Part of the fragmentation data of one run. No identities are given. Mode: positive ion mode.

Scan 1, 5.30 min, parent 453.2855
(149.097, 766)
(159.112, 799)
(247.142, 616)
(266.111, 999)
(270.980, 749)
(285.275, 666)
(321.145, 866)
(332.063, 666)
(348.755, 749)
(364.689, 666)
(375.245, 782)
(393.067, 616)
(405.236, 749)
(415.397, 666)
(427.431, 915)
(433.268, 799)
(451.258, 716)
(451.307, 716)

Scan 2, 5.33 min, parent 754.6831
(120.962, 227)
(144.990, 227)
(175.068, 265)
(184.074, 213)
(200.119, 237)
(209.084, 199)
(238.116, 232)
(263.056, 204)
(289.183, 241)
(331.128, 223)
(359.203, 227)
(433.288, 227)
(437.194, 999)
(438.195, 630)
(472.998, 218)
(689.374, 227)
(699.458, 208)
(752.468, 204)

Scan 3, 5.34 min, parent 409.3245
(125.994, 914)
(185.096, 796)
(230.067, 660)
(243.135, 982)
(251.177, 609)
(253.998, 677)
(292.199, 745)
(294.158, 931)
(313.020, 745)
(340.282, 660)
(374.305, 677)
(375.823, 660)
(389.230, 609)
(393.213, 880)
(398.228, 864)
(398.427, 880)
(407.239, 999)
(407.301, 593)

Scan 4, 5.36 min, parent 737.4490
(99.941, 512)
(135.080, 574)
(232.011, 624)
(277.216, 587)
(319.293, 574)
(330.227, 599)
(337.180, 574)
(338.973, 649)
(367.251, 624)
(395.908, 537)
(425.269, 599)
(463.229, 549)
(480.671, 612)
(496.186, 587)
(624.171, 699)
(650.168, 524)
(651.138, 549)
(735.433, 999)

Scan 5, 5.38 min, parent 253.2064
(111.117, 394)
(128.983, 495)
(165.070, 404)
(172.210, 717)
(193.123, 464)
(195.168, 485)
(211.098, 999)
(215.182, 444)
(219.097, 495)
(219.214, 384)
(221.036, 414)
(221.119, 252)
(225.113, 414)
(233.149, 404)
(235.202, 303)
(236.938, 474)
(251.241, 333)
(253.206, 91)

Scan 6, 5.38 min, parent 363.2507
(135.002, 362)
(135.099, 405)
(147.050, 422)
(165.085, 215)
(177.090, 396)
(195.093, 344)
(205.161, 560)
(221.113, 319)
(270.089, 413)
(271.934, 284)
(301.027, 344)
(302.981, 327)
(305.174, 293)
(305.208, 267)
(323.170, 500)
(344.314, 999)
(361.199, 310)
(363.246, 551)

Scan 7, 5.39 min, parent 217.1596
(121.043, 999)
(137.060, 799)
(150.919, 739)
(153.113, 639)
(162.973, 839)
(166.117, 899)
(177.008, 559)
(192.997, 739)
(195.115, 899)
(198.044, 879)
(211.028, 819)
(215.124, 919)

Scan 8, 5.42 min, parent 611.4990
(95.080, 568)
(123.037, 473)
(200.040, 558)
(308.101, 568)
(331.178, 547)
(332.955, 578)
(344.313, 999)
(366.292, 568)
(393.150, 463)
(406.169, 473)
(409.231, 463)
(493.309, 473)
(581.665, 568)
(585.848, 505)
(593.502, 494)
(608.743, 578)
(609.319, 747)
(609.357, 799)

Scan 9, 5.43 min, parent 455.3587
(95.046, 865)
(209.980, 683)
(216.064, 782)
(259.200, 699)
(274.067, 649)
(284.787, 683)
(285.234, 782)
(291.193, 666)
(296.107, 999)
(307.026, 649)
(352.324, 999)
(368.227, 865)
(395.263, 683)
(419.287, 849)
(433.205, 749)
(435.174, 666)
(444.032, 749)
(453.334, 865)

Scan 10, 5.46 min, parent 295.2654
(153.128, 357)
(160.131, 912)
(168.992, 555)
(174.029, 341)
(175.039, 357)
(184.069, 389)
(195.101, 373)
(198.089, 373)
(209.136, 389)
(249.148, 341)
(251.238, 341)
(257.180, 357)
(257.245, 341)
(278.214, 484)
(283.084, 349)
(286.153, 484)
(293.142, 380)
(293.242, 999)

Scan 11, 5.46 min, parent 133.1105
(106.064, 980)
(113.960, 307)
(114.050, 538)
(114.103, 634)
(116.069, 864)
(117.072, 653)
(118.045, 749)
(122.096, 461)
(125.029, 595)
(125.076, 653)
(131.061, 999)

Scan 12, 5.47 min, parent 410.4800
(107.087, 981)
(132.984, 981)
(137.093, 981)
(181.975, 727)
(239.035, 835)
(239.097, 872)
(265.138, 927)
(273.189, 763)
(278.251, 708)
(325.162, 745)
(330.158, 727)
(352.219, 745)
(358.307, 800)
(373.654, 890)
(376.309, 781)
(391.290, 690)
(393.323, 781)
(401.228, 999)

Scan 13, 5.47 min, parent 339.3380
(109.065, 767)
(117.946, 999)
(211.098, 821)
(225.045, 464)
(239.066, 838)
(239.130, 321)
(245.848, 571)
(257.103, 553)
(276.991, 571)
(293.118, 874)
(296.097, 821)
(299.166, 642)
(325.209, 821)
(337.104, 785)
(337.197, 821)
(337.236, 642)
(339.340, 571)

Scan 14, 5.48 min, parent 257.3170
(125.094, 999)
(128.999, 978)
(149.060, 775)
(221.101, 856)
(227.073, 815)

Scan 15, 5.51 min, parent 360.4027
(125.096, 648)
(171.101, 459)
(199.130, 418)
(239.096, 513)
(250.097, 594)
(253.117, 621)
(255.113, 702)
(255.226, 999)
(256.242, 796)
(260.188, 513)
(265.044, 418)
(266.111, 418)
(315.239, 432)
(321.145, 445)
(340.668, 553)
(341.303, 432)
(346.025, 513)
(358.382, 432)

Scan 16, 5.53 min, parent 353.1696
(106.048, 653)
(143.856, 903)
(218.179, 942)
(237.070, 826)
(261.181, 865)
(277.222, 653)
(288.987, 557)
(289.180, 865)
(289.254, 846)
(296.114, 634)
(305.073, 596)
(311.136, 692)
(311.170, 903)
(337.228, 999)
(338.244, 731)
(351.213, 826)
(351.297, 577)
(353.168, 807)

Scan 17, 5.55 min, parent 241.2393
(105.034, 753)
(119.083, 600)
(123.127, 999)
(157.987, 676)
(186.050, 907)
(195.090, 538)
(196.103, 554)
(200.069, 661)
(200.125, 799)
(203.182, 892)
(211.124, 692)
(216.129, 753)
(223.195, 108)
(239.127, 661)

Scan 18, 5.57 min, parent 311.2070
(87.061, 241)
(121.912, 200)
(142.938, 999)
(177.122, 188)
(191.141, 241)
(195.146, 306)
(211.865, 188)
(212.169, 312)
(219.223, 276)
(227.070, 212)
(263.159, 288)
(267.206, 312)
(268.264, 212)
(273.166, 288)
(276.210, 194)
(293.204, 235)
(296.285, 329)
(309.200, 235)

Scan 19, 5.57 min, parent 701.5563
(125.103, 909)
(161.096, 999)
(174.221, 799)
(203.021, 799)
(254.827, 817)
(259.156, 817)
(283.077, 727)
(316.898, 927)
(317.164, 745)
(332.316, 763)
(337.107, 781)
(413.157, 745)
(509.348, 745)
(517.278, 799)
(532.835, 890)
(554.173, 999)
(696.756, 890)
(698.322, 745)

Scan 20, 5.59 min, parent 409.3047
(139.983, 785)
(155.012, 874)
(157.879, 892)
(165.915, 749)
(169.085, 874)
(219.061, 999)
(264.928, 999)
(275.195, 874)
(309.214, 821)
(313.144, 874)
(343.127, 732)
(369.145, 732)
(371.112, 839)
(390.251, 928)
(391.282, 767)
(400.224, 928)
(407.269, 767)
(407.691, 910)

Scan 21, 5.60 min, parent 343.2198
(105.030, 402)
(105.062, 539)
(114.942, 431)
(153.147, 343)
(154.935, 441)
(185.118, 353)
(192.042, 333)
(199.127, 411)
(200.128, 362)
(215.045, 402)
(240.233, 362)
(284.093, 392)
(292.138, 509)
(300.169, 999)
(301.227, 421)
(318.184, 362)
(323.124, 558)
(341.218, 470)

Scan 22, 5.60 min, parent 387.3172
(129.071, 312)
(136.916, 206)
(137.037, 211)
(155.092, 264)
(191.106, 999)
(192.108, 259)
(237.146, 264)
(238.150, 254)
(265.077, 270)
(283.278, 233)
(300.147, 233)
(305.113, 206)
(323.118, 555)
(323.174, 238)
(340.657, 275)
(341.133, 412)
(385.224, 433)
(385.306, 259)

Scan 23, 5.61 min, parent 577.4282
(107.087, 620)
(169.088, 670)
(182.085, 797)
(223.091, 519)
(307.183, 569)
(311.129, 696)
(312.125, 999)
(344.757, 632)
(372.763, 544)
(376.217, 582)
(390.133, 544)
(406.222, 519)
(536.267, 519)
(542.353, 582)
(545.349, 531)
(557.443, 784)
(575.323, 519)
(575.353, 797)

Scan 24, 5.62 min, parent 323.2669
(124.050, 534)
(179.093, 534)
(185.934, 792)
(191.133, 568)
(197.080, 655)
(197.127, 723)
(237.941, 620)
(242.977, 861)
(247.245, 792)
(258.045, 999)
(261.068, 827)
(263.169, 655)
(265.168, 758)
(284.301, 603)
(284.835, 603)
(285.277, 758)
(289.177, 741)
(321.206, 637)

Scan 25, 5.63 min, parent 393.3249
(104.102, 690)
(164.797, 762)
(168.964, 799)
(222.013, 999)
(229.198, 744)
(234.927, 708)
(242.094, 944)
(302.181, 672)
(309.864, 781)
(311.127, 781)
(315.190, 854)
(353.210, 726)
(355.120, 708)
(373.238, 890)
(376.290, 690)
(379.098, 672)
(391.201, 636)
(391.247, 726)

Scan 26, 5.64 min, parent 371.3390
(146.990, 377)
(183.139, 271)
(187.955, 265)
(202.128, 258)
(203.174, 284)
(227.094, 291)
(230.764, 311)
(241.147, 318)
(251.171, 278)
(255.231, 999)
(268.263, 291)
(311.122, 364)
(340.183, 265)
(341.098, 370)
(341.689, 351)
(351.200, 284)
(369.282, 337)
(369.699, 265)

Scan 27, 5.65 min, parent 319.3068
(168.093, 357)
(177.111, 357)
(200.040, 221)
(219.173, 271)
(258.280, 285)
(261.142, 321)
(279.021, 207)
(279.200, 392)
(281.116, 235)
(281.149, 378)
(297.083, 257)
(299.221, 335)
(300.309, 285)
(302.029, 321)
(316.314, 250)
(317.075, 257)
(317.323, 999)
(317.359, 357)

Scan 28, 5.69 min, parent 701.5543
(210.889, 690)
(303.171, 646)
(323.116, 588)
(323.227, 632)
(328.128, 602)
(353.272, 735)
(355.130, 588)
(372.143, 735)
(385.239, 646)
(447.265, 632)
(448.929, 690)
(497.369, 617)
(545.382, 573)
(625.717, 573)
(683.357, 632)
(683.420, 588)
(684.440, 602)
(699.408, 999)

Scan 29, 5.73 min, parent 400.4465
(137.135, 113)
(155.109, 121)
(193.196, 159)
(213.036, 103)
(267.164, 130)
(281.247, 999)
(282.248, 154)
(282.278, 132)
(283.273, 211)
(319.112, 103)
(325.209, 140)
(337.103, 146)
(339.233, 103)
(341.296, 103)
(343.126, 162)
(349.175, 146)
(359.165, 113)
(398.244, 130)

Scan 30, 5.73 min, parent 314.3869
(105.072, 74)
(151.997, 71)
(156.953, 90)
(158.009, 69)
(169.157, 51)
(180.980, 87)
(197.188, 117)
(206.031, 115)
(207.021, 50)
(255.148, 94)
(268.091, 97)
(287.194, 73)
(288.936, 58)
(295.231, 64)
(296.293, 999)
(297.299, 182)
(298.677, 53)
(310.876, 53)

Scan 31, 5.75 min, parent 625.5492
(220.867, 795)
(237.073, 813)
(325.216, 694)
(333.200, 711)
(441.227, 762)
(446.248, 745)
(462.339, 999)
(465.236, 813)
(471.791, 779)
(486.833, 728)
(491.212, 813)
(520.350, 830)
(542.352, 745)
(555.255, 711)
(565.349, 711)
(593.385, 711)
(604.400, 762)
(623.334, 711)

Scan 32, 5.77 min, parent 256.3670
(97.101, 759)
(115.078, 999)
(123.116, 759)
(135.013, 919)
(140.105, 680)
(151.110, 759)
(153.125, 799)
(157.165, 879)
(167.143, 979)
(172.100, 639)
(201.046, 699)
(201.134, 939)
(215.021, 719)
(216.237, 859)
(216.919, 460)
(237.220, 819)
(239.102, 819)
(254.287, 939)

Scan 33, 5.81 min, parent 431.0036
(115.069, 676)
(133.101, 602)
(145.100, 778)
(147.110, 720)
(177.132, 661)
(217.189, 631)
(245.080, 617)
(293.172, 764)
(298.277, 617)
(311.332, 852)
(372.047, 691)
(375.714, 676)
(397.258, 676)
(414.289, 676)
(423.182, 647)
(428.281, 676)
(429.229, 999)
(429.287, 587)

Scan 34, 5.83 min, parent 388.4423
(87.072, 295)
(130.103, 202)
(191.031, 257)
(196.880, 224)
(237.287, 246)
(250.225, 202)
(265.251, 224)
(269.247, 999)
(270.241, 404)
(272.047, 202)
(291.155, 218)
(310.199, 388)
(319.129, 262)
(329.008, 229)
(336.839, 235)
(341.254, 213)
(342.126, 284)
(386.320, 306)

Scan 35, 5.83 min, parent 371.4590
(117.100, 327)
(121.108, 520)
(169.100, 411)
(183.103, 495)
(237.180, 344)
(245.186, 403)
(273.250, 369)
(281.168, 327)
(282.279, 999)
(283.279, 420)
(284.293, 361)
(325.182, 353)
(328.189, 395)
(335.220, 386)
(342.185, 344)
(348.690, 336)
(359.319, 336)
(369.254, 361)

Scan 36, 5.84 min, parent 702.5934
(227.192, 571)
(227.212, 593)
(243.128, 505)
(247.125, 516)
(254.089, 483)
(263.930, 505)
(269.157, 538)
(281.251, 483)
(291.148, 538)
(295.032, 571)
(347.180, 516)
(359.187, 571)
(421.235, 769)
(421.341, 703)
(526.810, 571)
(617.259, 615)
(699.441, 813)
(700.403, 999)

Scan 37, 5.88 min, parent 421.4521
(119.048, 672)
(144.052, 708)
(179.161, 763)
(187.036, 890)
(189.121, 636)
(249.153, 835)
(284.857, 672)
(289.158, 799)
(296.298, 744)
(300.146, 708)
(335.085, 672)
(339.239, 636)
(373.811, 744)
(376.841, 744)
(380.166, 999)
(409.189, 799)
(410.204, 817)
(419.135, 999)

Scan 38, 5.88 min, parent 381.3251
(108.086, 676)
(135.064, 999)
(144.908, 773)
(197.118, 693)
(207.135, 676)
(227.076, 660)
(233.930, 741)
(279.226, 580)
(282.284, 838)
(327.148, 934)
(340.083, 676)
(349.185, 676)
(354.196, 725)
(365.216, 741)
(379.215, 660)
(379.243, 966)
(379.251, 628)
(379.305, 660)

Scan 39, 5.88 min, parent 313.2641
(97.091, 999)
(105.067, 673)
(172.011, 673)
(185.023, 754)
(188.154, 856)
(192.107, 856)
(261.218, 897)
(262.952, 775)
(266.289, 856)
(277.079, 856)
(277.211, 836)
(279.239, 775)
(294.919, 754)
(295.166, 917)
(296.295, 958)
(297.299, 713)
(298.311, 917)
(311.160, 734)

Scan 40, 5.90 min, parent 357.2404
(180.950, 295)
(199.129, 302)
(237.888, 324)
(250.231, 280)
(260.075, 309)
(266.279, 359)
(270.248, 280)
(288.039, 345)
(303.364, 316)
(314.182, 999)
(317.701, 359)
(320.310, 324)
(321.315, 338)
(332.163, 302)
(332.211, 388)
(334.193, 280)
(339.344, 669)
(355.150, 316)

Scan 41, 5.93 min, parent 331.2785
(145.181, 251)
(160.870, 224)
(202.040, 214)
(244.156, 283)
(253.216, 256)
(257.115, 240)
(259.222, 219)
(263.998, 214)
(272.845, 272)
(273.164, 214)
(289.153, 641)
(290.163, 283)
(295.182, 251)
(306.857, 256)
(309.197, 256)
(311.258, 240)
(313.179, 999)
(313.213, 262)

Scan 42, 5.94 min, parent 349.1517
(91.076, 419)
(107.058, 359)
(113.061, 410)
(122.164, 453)
(137.097, 427)
(151.101, 529)
(185.125, 410)
(187.169, 427)
(253.212, 999)
(268.123, 384)
(269.177, 487)
(289.153, 367)
(292.191, 342)
(308.096, 410)
(313.350, 563)
(347.235, 495)
(347.285, 342)
(347.338, 965)

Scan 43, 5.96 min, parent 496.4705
(104.109, 681)
(133.080, 696)
(167.106, 711)
(184.070, 651)
(185.074, 727)
(190.975, 681)
(203.139, 787)
(337.201, 696)
(397.278, 802)
(434.115, 651)
(447.165, 651)
(451.398, 696)
(451.935, 711)
(453.143, 787)
(478.264, 757)
(478.327, 999)
(494.262, 666)
(494.315, 666)

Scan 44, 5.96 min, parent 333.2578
(91.053, 457)
(109.097, 333)
(144.879, 399)
(163.069, 343)
(183.141, 399)
(199.148, 371)
(214.062, 333)
(249.109, 343)
(253.212, 999)
(277.082, 362)
(290.713, 314)
(296.179, 362)
(303.160, 343)
(313.181, 637)
(314.140, 314)
(314.184, 343)
(331.185, 514)
(331.224, 447)

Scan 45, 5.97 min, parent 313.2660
(91.054, 253)
(95.086, 178)
(109.105, 202)
(143.000, 161)
(149.096, 188)
(159.008, 257)
(184.049, 178)
(185.024, 346)
(195.047, 267)
(199.056, 157)
(221.187, 236)
(231.181, 171)
(253.154, 154)
(254.289, 192)
(280.305, 236)
(296.291, 154)
(298.309, 999)
(311.253, 294)

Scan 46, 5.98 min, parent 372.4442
(129.088, 513)
(137.134, 235)
(140.982, 208)
(237.216, 214)
(253.212, 262)
(266.172, 235)
(281.240, 208)
(282.280, 251)
(304.283, 262)
(317.318, 219)
(321.668, 224)
(329.264, 347)
(333.145, 219)
(335.157, 406)
(336.324, 299)
(336.359, 299)
(337.325, 182)
(370.331, 999)

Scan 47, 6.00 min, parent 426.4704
(109.021, 239)
(117.072, 239)
(170.110, 239)
(191.036, 245)
(215.172, 245)
(225.859, 239)
(277.161, 327)
(307.262, 427)
(308.298, 999)
(309.301, 251)
(309.326, 408)
(319.196, 389)
(357.148, 352)
(407.295, 239)
(409.181, 364)
(409.273, 245)
(424.347, 503)
(424.377, 295)

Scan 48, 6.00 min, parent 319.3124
(105.066, 671)
(107.089, 671)
(159.114, 386)
(187.145, 386)
(203.110, 628)
(238.170, 614)
(245.058, 685)
(253.192, 514)
(253.215, 571)
(269.186, 343)
(287.044, 728)
(299.314, 542)
(301.211, 556)
(302.723, 371)
(304.248, 228)
(313.248, 999)
(317.205, 328)
(317.327, 799)

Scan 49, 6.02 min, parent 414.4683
(95.049, 431)
(99.044, 517)
(104.089, 388)
(193.201, 345)
(207.100, 345)
(227.129, 353)
(295.259, 999)
(295.304, 465)
(349.201, 370)
(355.159, 345)
(355.256, 362)
(357.148, 379)
(363.684, 370)
(369.663, 431)
(370.459, 353)
(412.096, 465)
(412.210, 577)
(412.342, 500)

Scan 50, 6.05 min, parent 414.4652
(121.099, 401)
(133.077, 383)
(204.152, 457)
(215.178, 532)
(268.234, 401)
(293.212, 411)
(295.161, 616)
(296.263, 429)
(317.130, 373)
(357.146, 999)
(358.150, 411)
(370.735, 411)
(377.300, 411)
(382.170, 448)
(393.219, 392)
(397.301, 383)
(410.183, 429)
(412.342, 700)

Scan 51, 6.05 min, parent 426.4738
(95.092, 176)
(111.114, 151)
(133.098, 145)
(291.205, 138)
(307.261, 418)
(308.293, 141)
(322.309, 999)
(323.308, 214)
(325.193, 122)
(331.651, 157)
(335.110, 122)
(350.677, 185)
(358.154, 126)
(365.132, 258)
(370.053, 163)
(383.186, 166)
(392.166, 170)
(415.743, 138)

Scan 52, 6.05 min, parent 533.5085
(123.080, 806)
(149.091, 677)
(161.133, 612)
(173.132, 677)
(192.011, 725)
(258.911, 838)
(346.075, 612)
(349.244, 693)
(363.285, 709)
(385.144, 661)
(411.272, 596)
(443.177, 999)
(461.195, 596)
(464.311, 612)
(474.173, 612)
(489.297, 628)
(494.275, 661)
(501.254, 661)

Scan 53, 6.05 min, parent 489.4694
(181.054, 563)
(193.115, 528)
(195.122, 609)
(236.998, 574)
(252.104, 563)
(281.184, 574)
(283.257, 586)
(291.012, 540)
(321.661, 643)
(351.124, 861)
(374.869, 597)
(383.147, 999)
(413.219, 551)
(429.360, 540)
(469.376, 551)
(475.383, 631)
(487.257, 723)
(487.344, 895)

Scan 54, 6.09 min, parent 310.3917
(97.070, 807)
(97.099, 493)
(120.876, 506)
(125.096, 534)
(125.133, 739)
(144.128, 739)
(153.036, 547)
(185.022, 711)
(193.118, 506)
(201.853, 534)
(229.203, 821)
(230.969, 452)
(271.129, 575)
(273.174, 657)
(280.301, 999)
(293.202, 534)
(296.263, 602)
(308.159, 479)

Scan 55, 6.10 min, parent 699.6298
(95.084, 733)
(157.082, 556)
(325.240, 619)
(328.337, 544)
(364.273, 670)
(366.278, 531)
(371.158, 999)
(431.230, 746)
(436.116, 670)
(512.342, 518)
(513.283, 518)
(519.242, 518)
(540.924, 544)
(665.384, 581)
(681.419, 518)
(685.861, 556)
(692.343, 695)
(696.454, 531)

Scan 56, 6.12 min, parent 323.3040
(175.112, 323)
(238.128, 509)
(239.965, 431)
(259.194, 372)
(264.005, 539)
(281.255, 343)
(285.281, 578)
(296.096, 284)
(303.296, 392)
(306.286, 353)
(307.863, 294)
(312.183, 490)
(315.299, 157)
(321.193, 598)
(321.236, 999)
(321.305, 343)

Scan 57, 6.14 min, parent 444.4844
(141.054, 792)
(167.101, 848)
(211.147, 829)
(220.962, 999)
(237.153, 735)
(304.069, 961)
(314.310, 829)
(341.024, 980)
(351.189, 942)
(365.143, 829)
(377.228, 735)
(378.230, 754)
(393.343, 735)
(399.130, 829)
(401.176, 773)
(425.357, 773)
(427.356, 792)
(439.352, 773)

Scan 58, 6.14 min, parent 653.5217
(111.079, 463)
(165.126, 999)
(206.117, 610)
(227.109, 442)
(235.064, 494)
(278.147, 558)
(303.206, 473)
(310.168, 568)
(340.187, 526)
(371.166, 505)
(389.218, 494)
(405.167, 484)
(421.265, 515)
(452.275, 463)
(515.415, 578)
(570.167, 526)
(590.215, 536)
(638.461, 452)

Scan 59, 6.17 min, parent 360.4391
(109.075, 452)
(129.098, 559)
(163.074, 452)
(171.112, 440)
(191.141, 381)
(227.163, 440)
(231.266, 404)
(253.000, 500)
(286.038, 595)
(292.713, 440)
(297.258, 535)
(303.195, 606)
(309.047, 583)
(317.202, 547)
(318.210, 488)
(341.299, 464)
(342.332, 999)
(343.125, 832)

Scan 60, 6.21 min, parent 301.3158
(93.067, 196)
(107.085, 176)
(112.124, 176)
(119.089, 246)
(121.095, 462)
(137.097, 241)
(149.134, 361)
(155.099, 206)
(191.181, 999)
(192.179, 181)
(209.191, 221)
(210.192, 226)
(227.205, 206)
(229.216, 181)
(235.207, 231)
(274.957, 211)
(284.230, 271)
(285.187, 241)

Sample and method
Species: Homo sapiens
Mass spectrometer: maXis
Study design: Skin swabs from many body sites of two healthy volunteers were analysed by LC-MS/MS to map the molecular composition of the skin surface in 3D. Beauty products used by the subjects and blanks are also included.
Preparation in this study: Moist swabs (50% ethanol), extracted in ethanol-water (1:1); reverse-phase C18 LC, ESI positive, Bruker maXis Impact MS/MS.
Method: electrospray ionization (positive), C18 reverse phase, maXis Impact
Material: skin swab
Clinical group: healthy
Extract: ethanol-water (1:1)
Project: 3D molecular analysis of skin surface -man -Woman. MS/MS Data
